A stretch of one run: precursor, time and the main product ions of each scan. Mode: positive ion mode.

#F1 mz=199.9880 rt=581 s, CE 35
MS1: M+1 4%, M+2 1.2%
mz	abundance
159.116	100
176.830	3

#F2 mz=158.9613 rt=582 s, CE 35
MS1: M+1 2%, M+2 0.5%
mz	abundance
97.114	100
101.129	2
107.068	12
114.977	14
117.067	39
118.027	5
128.992	5

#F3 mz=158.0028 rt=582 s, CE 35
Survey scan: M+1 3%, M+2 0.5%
mz	abundance
107.114	31
117.035	100

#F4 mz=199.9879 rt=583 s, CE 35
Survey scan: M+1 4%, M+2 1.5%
mz	abundance
159.025	100
176.898	3

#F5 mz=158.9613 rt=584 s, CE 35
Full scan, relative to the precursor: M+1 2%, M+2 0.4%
mz	abundance
97.092	100
100.977	3
107.132	12
115.031	19
117.080	44
118.022	7
129.015	7

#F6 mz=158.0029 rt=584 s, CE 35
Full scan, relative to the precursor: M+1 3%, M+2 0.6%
mz	abundance
107.040	31
117.035	100

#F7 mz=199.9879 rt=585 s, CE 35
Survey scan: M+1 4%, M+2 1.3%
mz	abundance
159.113	100
176.894	3

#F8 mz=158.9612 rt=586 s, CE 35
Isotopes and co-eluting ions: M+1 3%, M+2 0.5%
mz	abundance
97.060	100
100.964	3
107.016	10
114.973	19
117.037	36
118.016	7
129.066	7

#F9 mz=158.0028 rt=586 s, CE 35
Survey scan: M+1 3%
mz	abundance
107.071	31
117.078	100

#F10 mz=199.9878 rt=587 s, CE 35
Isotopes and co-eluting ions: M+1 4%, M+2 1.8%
mz	abundance
159.127	100
177.058	2

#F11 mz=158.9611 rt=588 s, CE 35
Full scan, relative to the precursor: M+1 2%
mz	abundance
97.031	100
101.025	3
107.024	9
114.970	19
117.033	31
118.001	7
129.059	6

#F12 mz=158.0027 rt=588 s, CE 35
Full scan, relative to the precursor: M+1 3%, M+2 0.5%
mz	abundance
107.038	33
117.047	100

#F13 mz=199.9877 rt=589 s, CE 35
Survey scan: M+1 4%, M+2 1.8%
mz	abundance
159.010	100
177.014	3

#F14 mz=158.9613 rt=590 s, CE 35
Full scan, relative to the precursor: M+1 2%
mz	abundance
97.045	100
100.984	3
107.028	9
115.015	18
117.007	31
118.014	7
128.983	7

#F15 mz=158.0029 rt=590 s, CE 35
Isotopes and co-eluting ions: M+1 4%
mz	abundance
107.059	30
117.064	100

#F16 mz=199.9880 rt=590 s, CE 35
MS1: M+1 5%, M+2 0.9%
mz	abundance
158.996	100
177.068	3

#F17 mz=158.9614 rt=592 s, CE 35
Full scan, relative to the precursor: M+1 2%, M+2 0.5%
mz	abundance
97.028	100
101.066	3
107.055	6
114.943	19
117.060	20
118.002	7
129.029	7

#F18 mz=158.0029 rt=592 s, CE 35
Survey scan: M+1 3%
mz	abundance
107.052	32
117.023	100

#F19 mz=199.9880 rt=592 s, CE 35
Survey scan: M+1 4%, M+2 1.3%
mz	abundance
159.019	100
177.059	2

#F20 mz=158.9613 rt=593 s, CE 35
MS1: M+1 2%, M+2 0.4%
mz	abundance
97.018	100
101.084	3
107.069	9
115.013	18
117.031	27
118.024	8
128.984	7

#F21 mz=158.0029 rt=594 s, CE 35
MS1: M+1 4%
mz	abundance
107.040	32
117.037	100

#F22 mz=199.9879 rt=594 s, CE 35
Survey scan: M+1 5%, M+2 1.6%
mz	abundance
159.020	100
176.875	3

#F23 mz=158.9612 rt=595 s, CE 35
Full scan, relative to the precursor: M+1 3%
mz	abundance
97.061	100
101.099	3
107.051	11
114.989	18
117.058	34
118.020	7
129.027	7

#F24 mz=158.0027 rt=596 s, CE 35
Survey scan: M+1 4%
mz	abundance
107.025	30
117.020	100

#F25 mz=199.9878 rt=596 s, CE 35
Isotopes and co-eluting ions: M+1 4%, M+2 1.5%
mz	abundance
159.105	100
176.851	3

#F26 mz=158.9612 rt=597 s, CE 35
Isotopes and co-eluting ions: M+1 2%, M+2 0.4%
mz	abundance
97.053	100
100.998	3
107.047	9
114.981	18
117.027	30
118.029	7
129.043	8

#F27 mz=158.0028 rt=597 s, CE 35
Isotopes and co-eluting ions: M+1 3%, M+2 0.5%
mz	abundance
107.041	31
116.998	100

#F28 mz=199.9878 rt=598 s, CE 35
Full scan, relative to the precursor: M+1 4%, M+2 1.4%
mz	abundance
158.952	100
176.902	5

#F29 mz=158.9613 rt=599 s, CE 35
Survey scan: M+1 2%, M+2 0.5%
mz	abundance
97.089	100
101.048	3
107.034	12
114.970	19
117.070	38
118.018	7
129.012	7

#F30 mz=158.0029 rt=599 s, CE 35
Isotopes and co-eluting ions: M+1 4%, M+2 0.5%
mz	abundance
107.070	31
117.054	100

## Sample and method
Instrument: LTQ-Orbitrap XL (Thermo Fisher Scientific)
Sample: a blank or control run
Dataset: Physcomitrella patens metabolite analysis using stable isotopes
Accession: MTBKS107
